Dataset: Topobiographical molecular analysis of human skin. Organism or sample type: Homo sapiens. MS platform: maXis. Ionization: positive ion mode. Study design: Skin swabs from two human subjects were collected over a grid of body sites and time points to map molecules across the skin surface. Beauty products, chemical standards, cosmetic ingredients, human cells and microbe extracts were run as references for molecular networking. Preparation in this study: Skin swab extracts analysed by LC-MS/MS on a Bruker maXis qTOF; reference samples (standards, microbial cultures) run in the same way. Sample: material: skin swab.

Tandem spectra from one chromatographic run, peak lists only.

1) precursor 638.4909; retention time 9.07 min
635.9895:1.000;635.4872:0.903;636.4907:0.422;626.9754:0.281;627.4750:0.235;173.1536:0.171;269.7155:0.164;115.1093:0.149;629.4531:0.136;117.0911:0.114;231.1971:0.113;627.9868:0.090;629.9551:0.082;214.1535:0.067;174.1568:0.063;327.7595:0.060;233.1779:0.059;243.1768:0.059;299.2366:0.056;367.2716:0.052;175.1324:0.051;463.3678:0.048;369.2592:0.047;301.2131:0.042;636.0857:0.042;298.7400:0.040;337.2188:0.038

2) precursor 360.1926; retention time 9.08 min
163.0756:1.000;105.0334:0.329;164.0772:0.167;343.1543:0.160;106.0356:0.036;344.1542:0.034;221.1163:0.024;242.1331:0.022;138.8792:0.021;345.1512:0.021;163.0445:0.020;235.1276:0.020;325.2922:0.020

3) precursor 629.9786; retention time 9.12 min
626.9786:1.000;115.1111:0.707;173.1536:0.655;627.4782:0.631;231.1951:0.575;174.1578:0.508;243.1773:0.385;411.3598:0.365;233.1758:0.353;175.1346:0.278;627.9774:0.262;327.7644:0.254;269.7172:0.230;290.2345:0.214;283.2599:0.190;117.0897:0.182;298.7434:0.182;270.2176:0.179;272.1951:0.179;328.2569:0.179;214.1590:0.175;241.1947:0.175;301.2168:0.167;356.7801:0.155;412.3715:0.155;357.2844:0.151;330.2309:0.147;369.2586:0.147;628.4775:0.147;626.4883:0.143;311.2260:0.135;291.2102:0.131;628.3662:0.127;289.2349:0.123;614.5975:0.123;349.2579:0.119

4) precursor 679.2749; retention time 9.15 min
365.1360:1.000;337.1040:0.688;366.1369:0.257;338.1065:0.109;676.6365:0.062;283.2635:0.052;383.1407:0.048;663.4608:0.048;664.4517:0.042;247.8278:0.040;675.4870:0.040;223.1324:0.038;199.1656:0.035;495.2699:0.035;184.1482:0.034;263.1599:0.034;243.1024:0.033;125.0965:0.032;271.2392:0.032;331.3010:0.032;107.0793:0.030;163.1151:0.030;186.1284:0.029;243.1675:0.029;270.7188:0.029;284.2269:0.029;597.4648:0.029;272.6950:0.028;361.9694:0.028;666.4791:0.028;233.1801:0.027;269.2389:0.027;390.8286:0.027;423.2394:0.027;496.2730:0.027;607.3807:0.027

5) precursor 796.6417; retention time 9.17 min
227.2004:1.000;228.2120:0.254;199.1704:0.187;337.1031:0.174;366.1650:0.174;365.1394:0.161;701.5435:0.161;794.5157:0.156;567.7610:0.125;149.0981:0.121;321.1208:0.121;433.1975:0.116;639.4972:0.116;173.1502:0.107;203.1274:0.107;653.4324:0.107;159.1176:0.103;311.2959:0.103;621.8472:0.103;749.5114:0.103;792.8270:0.103;793.5724:0.103;141.1114:0.098;159.0850:0.098;203.1869:0.098;244.1606:0.098;401.3020:0.098;469.3787:0.098;487.3197:0.098;681.4785:0.098;129.0545:0.094;184.8935:0.094;186.1229:0.094;233.1773:0.094;551.4969:0.094;638.9644:0.094

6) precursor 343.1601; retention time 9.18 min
163.0763:1.000;105.0329:0.456;164.0774:0.255;341.3974:0.153;341.2688:0.146;309.2105:0.124;183.1001:0.099;277.9203:0.080;300.1545:0.080;149.0520:0.077;157.1001:0.077;165.0787:0.069;106.0377:0.055

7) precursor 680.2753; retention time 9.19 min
365.1363:1.000;337.1046:0.556;366.1395:0.276;367.1379:0.106;338.1042:0.076;439.2028:0.065;663.4510:0.058;339.1036:0.049;383.1439:0.047;309.2831:0.046;677.5155:0.045;437.3330:0.042;233.1712:0.041;283.2605:0.038;396.2002:0.038;676.5969:0.037;139.1229:0.035;185.1315:0.035;127.1507:0.034;289.2364:0.034;315.2336:0.034;383.2430:0.034;659.5197:0.034;378.3324:0.033;443.8433:0.033;634.4390:0.033;119.0841:0.031;133.1222:0.031;177.1127:0.031;243.1116:0.031;347.1633:0.031;368.1390:0.031;597.9700:0.031;643.5408:0.031;214.1543:0.030;356.7830:0.030

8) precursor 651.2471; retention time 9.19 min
337.1031:1.000;338.1048:0.343;361.2389:0.215;631.5150:0.146;117.0909:0.128;371.2450:0.128;648.4249:0.119;141.1123:0.116;649.4342:0.102;177.0941:0.096;379.2417:0.096;648.9481:0.090;323.2942:0.087;123.0987:0.081;137.1064:0.081;183.1000:0.081;221.1173:0.081;639.7686:0.081;95.0888:0.078;233.0741:0.078;349.2632:0.078;365.1385:0.078;317.1569:0.075;648.9894:0.075;107.0814:0.072;121.1007:0.072;123.1230:0.072;229.1448:0.072;279.2012:0.072;165.0889:0.066;203.1324:0.066;196.1216:0.063;197.1560:0.063;297.2680:0.063;333.3087:0.063;434.3113:0.063

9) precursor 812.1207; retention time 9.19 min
810.1138:1.000;809.6100:0.786;365.1357:0.476;810.6157:0.458;808.6660:0.302;283.2633:0.247;173.1522:0.229;366.1392:0.199;231.1952:0.159;801.6050:0.133;284.2726:0.118;289.2465:0.111;770.0125:0.111;498.3141:0.107;809.5181:0.107;133.1016:0.100;371.2429:0.100;808.4413:0.100;174.1432:0.092;180.1206:0.089;808.5877:0.089;141.1092:0.085;270.2576:0.085;580.4565:0.085;809.4536:0.085;227.2008:0.081;284.3140:0.081;377.2195:0.081;455.2630:0.081;511.2952:0.081;585.4056:0.081;801.1115:0.081;228.2007:0.078;243.9493:0.078;367.1472:0.078;725.6079:0.078

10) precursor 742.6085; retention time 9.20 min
724.5737:1.000;262.2517:0.460;725.5687:0.415;726.5757:0.286;562.5170:0.280;544.5046:0.260;263.2539:0.191;563.5201:0.181;406.3324:0.138;388.2623:0.109;365.1296:0.105;250.2565:0.099;93.0699:0.092;564.5139:0.092;208.2085:0.089;301.2265:0.089;367.3380:0.089;379.2924:0.089;580.5335:0.089;706.5325:0.089;321.2385:0.086;739.5750:0.086;741.0679:0.086;98.0606:0.082;109.1017:0.082;260.2344:0.082;264.2480:0.082;284.7267:0.082;738.5305:0.082;134.0990:0.079;166.0945:0.079;365.3591:0.079;377.3356:0.079;487.2322:0.079;135.1164:0.076;309.2744:0.076

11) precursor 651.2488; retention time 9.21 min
337.1038:1.000;338.1102:0.235;371.2452:0.102;619.5195:0.086;649.4553:0.081;323.2940:0.079;179.1188:0.072;149.0982:0.065;233.1765:0.063;337.2225:0.063;648.5323:0.063;133.0902:0.060;386.3920:0.060;648.1038:0.060;255.9403:0.058;631.5170:0.058;117.0943:0.056;259.1662:0.056;368.2417:0.056;157.1002:0.053;269.7188:0.053;342.7581:0.053;377.2330:0.053;649.5007:0.053;278.1824:0.051;388.7796:0.051;195.1512:0.049;290.1130:0.049;295.1603:0.049;311.2739:0.049;313.2003:0.049;415.3432:0.049;429.2795:0.049;563.4678:0.049;120.0909:0.047;163.0720:0.047

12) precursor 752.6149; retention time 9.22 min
227.2010:1.000;255.2345:0.225;283.2667:0.209;365.1364:0.205;750.6442:0.199;256.2404:0.156;228.2048:0.113;750.5309:0.109;298.7440:0.096;247.1772:0.093;383.8129:0.093;109.1009:0.086;751.0856:0.083;405.3390:0.079;419.3928:0.079;480.3051:0.079;117.0900:0.076;219.1145:0.076;662.4714:0.076;119.0853:0.073;199.1404:0.073;215.1565:0.073;232.2160:0.073;337.0959:0.073;386.2825:0.073;410.3460:0.073;412.9438:0.073;500.2692:0.073;637.3022:0.073;99.0435:0.070;125.0943:0.070;229.2051:0.070;309.2088:0.070;401.2783:0.070;419.3236:0.070;461.2909:0.070

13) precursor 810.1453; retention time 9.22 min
283.2618:1.000;365.1362:0.891;227.1976:0.500;115.1104:0.415;255.2353:0.396;173.1534:0.372;117.0918:0.299;801.1075:0.274;233.1745:0.244;338.0993:0.220;495.3363:0.201;284.2686:0.189;808.0508:0.189;231.1961:0.177;189.1488:0.171;214.1544:0.171;484.7907:0.171;95.0869:0.159;467.3910:0.159;597.9656:0.159;805.8234:0.159;366.1363:0.152;473.2464:0.152;537.3713:0.152;256.2400:0.146;313.2003:0.146;347.2784:0.146;646.4497:0.146;745.5651:0.146;806.5751:0.146;185.0802:0.140;551.5019:0.140;175.1362:0.134;197.1561:0.134;337.1053:0.134;597.3871:0.134

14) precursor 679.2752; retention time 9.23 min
365.1355:1.000;337.1042:0.490;366.1386:0.271;338.1115:0.113;367.1407:0.112;284.2605:0.089;283.2609:0.088;676.6113:0.069;663.4586:0.058;664.4540:0.052;677.5045:0.051;677.5456:0.048;107.0876:0.044;363.2491:0.040;203.1643:0.038;243.1830:0.038;281.1732:0.038;339.1055:0.038;677.4720:0.038;391.2769:0.037;296.2612:0.035;453.3521:0.035;677.6108:0.035;155.0881:0.034;265.1829:0.034;342.7692:0.034;667.9429:0.034;175.1312:0.033;187.0709:0.033;233.1744:0.033;269.2455:0.033;272.1995:0.033;282.2895:0.033;319.2425:0.033;339.2885:0.033;345.2473:0.033

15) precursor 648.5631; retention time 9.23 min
337.1044:1.000;338.1089:0.198;117.0917:0.136;272.1962:0.133;339.1054:0.123;395.3627:0.119;631.5157:0.116;646.5328:0.102;349.2263:0.096;107.0958:0.092;155.1055:0.092;283.1436:0.092;239.1752:0.089;645.4626:0.089;313.7247:0.085;389.2423:0.085;645.5122:0.085;151.0907:0.078;561.3648:0.078;155.1401:0.075;333.2944:0.075;338.3698:0.075;379.2420:0.075;234.1743:0.072;259.1758:0.072;305.2048:0.072;509.2879:0.072;549.8689:0.072;567.8939:0.072;123.0789:0.068;257.1313:0.068;267.1518:0.068;324.2909:0.068;133.0856:0.065;359.2435:0.065;447.3480:0.065

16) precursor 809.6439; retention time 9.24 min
365.1346:1.000;283.2616:0.952;115.1122:0.541;173.1526:0.535;227.2010:0.387;117.0899:0.345;807.5621:0.327;233.1707:0.304;808.0490:0.304;807.6672:0.250;255.2348:0.220;337.1021:0.202;806.2635:0.202;806.6768:0.196;805.5826:0.179;185.1342:0.173;802.1813:0.161;806.0912:0.161;145.0259:0.155;174.1564:0.155;261.1929:0.155;267.1518:0.149;284.2666:0.149;344.1619:0.143;615.4482:0.143;214.1573:0.137;241.2058:0.137;269.1084:0.137;555.0888:0.137

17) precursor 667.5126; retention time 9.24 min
664.5100:1.000;665.0117:0.647;665.5143:0.350;655.9965:0.273;666.0115:0.192;365.1347:0.185;117.0908:0.147;439.2043:0.136;396.3706:0.129;656.5019:0.129;173.1528:0.119;309.2787:0.108;212.1761:0.105;270.2152:0.101;289.2365:0.098;214.1515:0.094;227.1448:0.094;232.1977:0.094;133.0902:0.091;262.8214:0.091;330.2415:0.091;527.0876:0.087;657.8277:0.087;657.0223:0.084;663.8107:0.084;664.6735:0.084;101.0931:0.080;663.5361:0.080;106.9477:0.077;115.1126:0.077;657.5167:0.077

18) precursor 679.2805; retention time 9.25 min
365.1362:1.000;337.1043:0.834;366.1386:0.282;338.1085:0.167;677.5216:0.099;677.4761:0.090;677.6146:0.071;367.1422:0.063;551.3248:0.057;339.1072:0.049;495.2664:0.042;283.2671:0.040;676.5740:0.039;241.2142:0.037;361.2435:0.037;377.2286:0.035;629.0871:0.034;664.4690:0.034;363.2491:0.029;607.3843:0.029;675.8042:0.029;323.2693:0.027;373.2758:0.027;381.2618:0.027;428.2831:0.027;185.8925:0.026;193.1400:0.026;231.1355:0.026;273.2173:0.026;677.1619:0.026;153.0915:0.025;227.2024:0.025;380.2531:0.025;674.4226:0.025;141.1636:0.024;297.2728:0.024

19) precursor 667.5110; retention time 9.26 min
664.5100:1.000;665.0131:0.973;665.5095:0.448;173.1502:0.170;656.4995:0.168;117.0903:0.158;656.0008:0.134;115.1126:0.126;269.7187:0.126;174.1590:0.103;233.1728:0.099;665.1293:0.088;337.1128:0.082;371.2405:0.078;413.2710:0.071;215.1652:0.063;352.3281:0.063;658.9926:0.063;231.1958:0.061;283.2636:0.059;298.7360:0.059;485.3453:0.057;663.5495:0.057;212.1747:0.055;214.1642:0.055;219.1675:0.055;269.7415:0.055;330.7692:0.055;601.4613:0.053

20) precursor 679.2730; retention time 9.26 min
365.1357:1.000;337.1054:0.513;366.1402:0.254;283.2607:0.108;338.1069:0.095;677.5063:0.073;281.1765:0.055;663.4447:0.053;677.4596:0.053;334.1697:0.050;439.1961:0.049;676.5307:0.046;231.2016:0.045;675.5590:0.045;327.0859:0.043;441.3714:0.043;367.1394:0.039;383.1406:0.039;363.2664:0.038;364.0870:0.037;368.3331:0.037;249.1378:0.035;478.3855:0.035;193.1261:0.034;306.2094:0.034;103.0525:0.032;109.0615:0.032;301.2199:0.032;361.2305:0.032;389.2596:0.032;407.2858:0.032;109.1009:0.031;322.2584:0.031;177.1366:0.030;203.1076:0.030;364.1667:0.030

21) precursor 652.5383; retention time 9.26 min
337.1040:1.000;338.1069:0.431;411.3589:0.185;380.2454:0.130;267.1624:0.107;339.1031:0.104;185.1341:0.095;283.2657:0.095;379.2446:0.095;650.5431:0.095;151.1078:0.073;141.0951:0.066;320.2485:0.066;231.0842:0.064;269.7154:0.064;303.2315:0.064;621.4706:0.064;168.0836:0.062;649.4889:0.062;201.1346:0.059;365.1388:0.059;620.4945:0.059;634.5845:0.059;649.5342:0.059;115.1148:0.057;188.1165:0.057;199.9099:0.057;200.1348:0.057;207.1329:0.057;251.1314:0.057;279.1938:0.055;99.0396:0.052;107.0876:0.052;120.0930:0.052;131.0862:0.052;183.1055:0.052

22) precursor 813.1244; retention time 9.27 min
810.1194:1.000;809.6122:0.769;810.6140:0.663;811.6144:0.224;115.1103:0.222;811.1148:0.214;365.1328:0.209;173.1546:0.180;117.0903:0.172;366.1385:0.172;811.5698:0.138;233.1778:0.111;291.2112:0.106;227.1994:0.103;174.1534:0.094;284.2718:0.094;563.3779:0.081;808.6080:0.076;232.2038:0.074;775.5501:0.074;805.5635:0.074;272.1928:0.071;387.2678:0.071;289.2365:0.067;809.6896:0.067;540.4266:0.064;802.6000:0.064;257.2938:0.062;330.2379:0.062;500.2735:0.059;801.0920:0.059

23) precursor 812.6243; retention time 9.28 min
810.1137:1.000;809.6128:0.871;810.6168:0.668;811.1104:0.303;115.1115:0.165;173.1527:0.160;365.1364:0.141;117.0920:0.109;366.1432:0.081;284.2679:0.072;809.5377:0.062;809.1224:0.061;283.2625:0.056;337.1023:0.056;233.1767:0.054;808.6945:0.053;290.2314:0.050;369.2571:0.050;231.1978:0.048;174.1380:0.046;371.2334:0.045;447.2806:0.045;109.0677:0.043;327.2638:0.043;446.2636:0.043;661.4481:0.043;266.1842:0.042;272.1928:0.042;349.7540:0.042;810.2599:0.042;804.4885:0.040

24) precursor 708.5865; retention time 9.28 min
365.1364:1.000;366.1398:0.263;227.1977:0.118;367.1446:0.111;228.2042:0.055;141.1116:0.050;706.6074:0.046;705.5089:0.037;255.2324:0.035;263.1921:0.034;706.1522:0.034;503.3421:0.032;653.4240:0.032;323.1834:0.031;645.4435:0.031;187.1171:0.030;380.2647:0.030;704.6495:0.030;705.6210:0.030;193.1537:0.029;233.1788:0.029;351.2503:0.029;405.3549:0.029;429.2628:0.029;113.0570:0.027;182.1677:0.027;269.2421:0.027;280.2654:0.027;299.2390:0.027;313.2635:0.027;694.6050:0.027;706.4716:0.027;165.0915:0.026;287.2112:0.026;306.2720:0.026;345.2139:0.026

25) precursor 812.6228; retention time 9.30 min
810.1176:1.000;810.6171:0.879;809.6121:0.843;811.1150:0.293;173.1534:0.234;365.1356:0.173;115.1106:0.123;366.1418:0.081;231.1963:0.078;499.3419:0.071;427.3042:0.062;809.4662:0.057;117.0901:0.056;809.9968:0.056;500.3470:0.053;118.0968:0.052;233.1745:0.048;801.5992:0.048;801.0919:0.046;337.1134:0.044;283.2617:0.042;645.4366:0.042;810.0391:0.042;473.2938:0.041;175.1328:0.039;232.1905:0.039;269.7155:0.037;406.8133:0.036;473.3571:0.036;601.4174:0.036;809.5408:0.036;298.7611:0.035;395.3144:0.035

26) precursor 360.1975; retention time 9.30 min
163.0759:1.000;105.0345:0.284;164.0788:0.101;162.9419:0.022

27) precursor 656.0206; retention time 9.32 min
173.1537:1.000;115.1112:0.348;401.2312:0.335;653.5334:0.312;338.1094:0.295;289.2291:0.277;337.1065:0.237;309.2792:0.210;652.5094:0.205;231.1968:0.201;347.2763:0.192;117.0914:0.188;175.1336:0.188;307.2553:0.183;357.2813:0.183;365.1360:0.183;654.4342:0.179;653.4481:0.165;232.2032:0.147;324.3428:0.143;429.2734:0.143;362.2395:0.134;402.2366:0.134;241.2368:0.129;356.7772:0.129;540.4207:0.129;269.7201:0.125;273.1682:0.125;414.8323:0.125;621.5057:0.125;271.2132:0.116;272.1983:0.116;279.1959:0.116;400.3033:0.116;291.2318:0.112;301.7281:0.112

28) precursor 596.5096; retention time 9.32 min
295.1874:1.000;183.1010:0.564;277.1805:0.369;296.1920:0.216;593.4960:0.160;195.1013:0.157;213.1095:0.150;165.0908:0.146;594.5092:0.146;293.1769:0.143;278.1842:0.132;167.1049:0.122;594.4432:0.122;169.0847:0.118;593.4383:0.118;310.3125:0.112;337.1082:0.108;131.0886:0.105;133.0972:0.094;251.1190:0.087;142.1173:0.084;145.0979:0.084;163.0771:0.084;169.1216:0.084;247.1867:0.084;399.2975:0.084;97.0611:0.080;111.0786:0.080;137.0926:0.080;149.0944:0.080;152.1116:0.080;159.1278:0.080;209.1161:0.080;293.2132:0.080;95.0870:0.077;125.0955:0.077

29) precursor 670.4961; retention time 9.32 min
667.4896:1.000;666.9886:0.827;667.9913:0.557;668.4916:0.209;668.9885:0.090;173.1530:0.080;115.1118:0.060;658.9743:0.054;658.4720:0.050;272.1978:0.044;659.4740:0.036;429.2854:0.033;231.1923:0.028;214.1546:0.027;667.3098:0.021;301.2092:0.021;427.3083:0.021;618.4216:0.021;666.8513:0.021;485.3603:0.020

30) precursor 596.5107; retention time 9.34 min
295.1895:1.000;296.1912:0.290;277.1826:0.197;593.5078:0.124;167.1072:0.114;195.1025:0.114;278.1830:0.105;213.1118:0.100;145.1003:0.098;411.3587:0.094;125.0971:0.081;133.1008:0.076;183.0989:0.074;293.1717:0.072;184.1035:0.070;337.1058:0.065;388.3134:0.059;593.4432:0.059;594.5151:0.059;276.8874:0.057;365.2870:0.057;153.0888:0.055;121.0646:0.052;255.1585:0.052;207.1369:0.050;238.2477:0.050;135.1141:0.048;139.0832:0.048;135.0824:0.046;139.1127:0.046;150.1026:0.046;151.1152:0.046;169.0841:0.046;203.1361:0.046;260.1723:0.046;109.0980:0.044

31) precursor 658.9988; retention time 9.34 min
655.9967:1.000;173.1549:0.851;657.0005:0.535;656.4973:0.427;233.1704:0.378;231.1936:0.365;401.2279:0.311;309.2787:0.291;272.1969:0.274;327.7611:0.266;115.1118:0.261;117.0918:0.232;330.7321:0.224;657.4946:0.224;243.1775:0.208;214.1538:0.203;385.7944:0.191;330.2368:0.170;175.1287:0.162;283.2592:0.158;301.2171:0.154;159.1391:0.149;174.1570:0.149;402.2340:0.149;234.1794:0.141;291.2197:0.141;232.2002:0.133;485.3485:0.129;172.1420:0.116;269.7158:0.116;225.1626:0.112;631.4235:0.112

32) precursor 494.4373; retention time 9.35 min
193.1228:1.000;297.2787:0.379;99.0426:0.251;133.1009:0.245;163.0741:0.190;194.1256:0.177;175.1124:0.175;119.0864:0.124;105.0697:0.114;147.1173:0.087;157.0984:0.083;101.0585:0.081;492.4880:0.075;106.0736:0.066;449.3840:0.063;119.0495:0.059;148.1199:0.053;298.2828:0.053;129.0726:0.049;105.0339:0.042;468.9225:0.042;142.0826:0.041;188.1493:0.041;477.3616:0.041;143.0764:0.039;277.1852:0.039;476.4178:0.039;93.0679:0.037;100.0464:0.037;107.0691:0.037;133.0627:0.037;154.0944:0.037;295.3414:0.037;431.2178:0.036;451.3588:0.036;107.9700:0.034

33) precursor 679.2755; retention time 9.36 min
365.1354:1.000;337.1039:0.719;366.1400:0.230;338.1079:0.149;339.1152:0.079;255.2317:0.074;283.2630:0.074;367.1427:0.056;677.4647:0.054;199.1708:0.046;256.2387:0.040;643.4272:0.039;677.6139:0.038;677.5267:0.036;379.2455:0.032;309.2788:0.032;159.1127:0.030;676.5945:0.029;676.4549:0.027;228.2039:0.026;511.5519:0.026;311.3010:0.025;267.1551:0.024;337.1714:0.023;284.2694:0.022;377.2156:0.021;675.9714:0.021

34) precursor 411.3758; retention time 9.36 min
409.3759:1.000;107.0485:0.840;93.0749:0.580;257.2238:0.520;287.2787:0.480;392.3159:0.460;214.0701:0.440;91.0572:0.400;157.0977:0.400;301.2821:0.400;285.2523:0.380;409.3412:0.380;107.0877:0.340;299.2718:0.320;408.3857:0.320;353.3232:0.280

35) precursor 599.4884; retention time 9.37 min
411.3614:1.000;412.3647:0.395;295.1907:0.110;413.3652:0.097;296.1934:0.063;195.1039:0.059;277.1751:0.055;259.1698:0.051;107.0894:0.048;297.2718:0.046;139.0771:0.033;317.1746:0.033;105.0693:0.033;213.1113:0.030;278.1838:0.030;125.0960:0.029;596.4892:0.026;199.1462:0.022;235.1765:0.022;193.1982:0.021;365.1490:0.021;581.4780:0.021;595.3774:0.021;200.1350:0.021

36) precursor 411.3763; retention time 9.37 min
409.3813:1.000;107.0863:0.622;189.1626:0.414;187.1472:0.366;259.2464:0.341;109.1072:0.317;145.1003:0.317;239.1539:0.305;272.2456:0.305;257.2271:0.293;91.0535:0.280;201.1630:0.280;207.2171:0.280;409.1831:0.280;392.3398:0.268;196.1330:0.256;205.1957:0.256;252.0241:0.256;165.1606:0.244;221.0674:0.244;364.1594:0.244;107.0465:0.232;107.9669:0.232;227.1210:0.232;267.1715:0.232

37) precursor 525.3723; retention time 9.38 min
522.6016:1.000;506.4520:0.603;523.2039:0.480;393.0765:0.370;447.7984:0.356;91.0592:0.343;199.1658:0.329;498.4213:0.315;523.3472:0.315;523.7248:0.315;163.0771:0.301;244.1981:0.301;321.1283:0.301;416.8684:0.301;243.2018:0.288;334.3154:0.288;347.1304:0.288;327.2029:0.274;355.1479:0.274;489.4469:0.274;507.4324:0.274;522.4879:0.274;283.1689:0.260;511.4128:0.260;522.4470:0.260;523.4458:0.247;523.5953:0.233

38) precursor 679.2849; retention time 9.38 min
365.1362:1.000;337.1041:0.582;366.1387:0.275;338.1088:0.135;367.1451:0.059;255.2321:0.045;339.1077:0.042;663.4419:0.042;645.4395:0.037;676.6091:0.037;283.2634:0.036;675.4910:0.036;379.2476:0.033;677.5875:0.029;495.2719:0.026;676.4940:0.024;677.5272:0.022;301.7242:0.020;607.3953:0.020;641.4620:0.020

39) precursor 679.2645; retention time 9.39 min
365.1350:1.000;337.1047:0.660;366.1401:0.270;338.1077:0.119;199.1695:0.041;255.2300:0.039;677.5215:0.038;551.3274:0.034;127.0769:0.030;663.4574:0.028;111.1143:0.027;339.1019:0.026;495.2623:0.026;676.5337:0.026;243.0943:0.025;379.2451:0.025;283.2648:0.023;309.2811:0.023;367.1411:0.023;676.6074:0.023;145.1058:0.022;677.0242:0.022;239.1785:0.021;199.1265:0.020

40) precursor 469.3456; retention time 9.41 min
214.9613:1.000;329.1689:0.865;175.0118:0.811;199.1209:0.757;285.2235:0.648;421.8070:0.648;158.9598:0.621;191.9263:0.621;466.7682:0.595;261.1192:0.567;349.1708:0.567;165.0865:0.541;208.1053:0.541;283.1758:0.514;467.5331:0.514;466.5322:0.459;467.3846:0.351
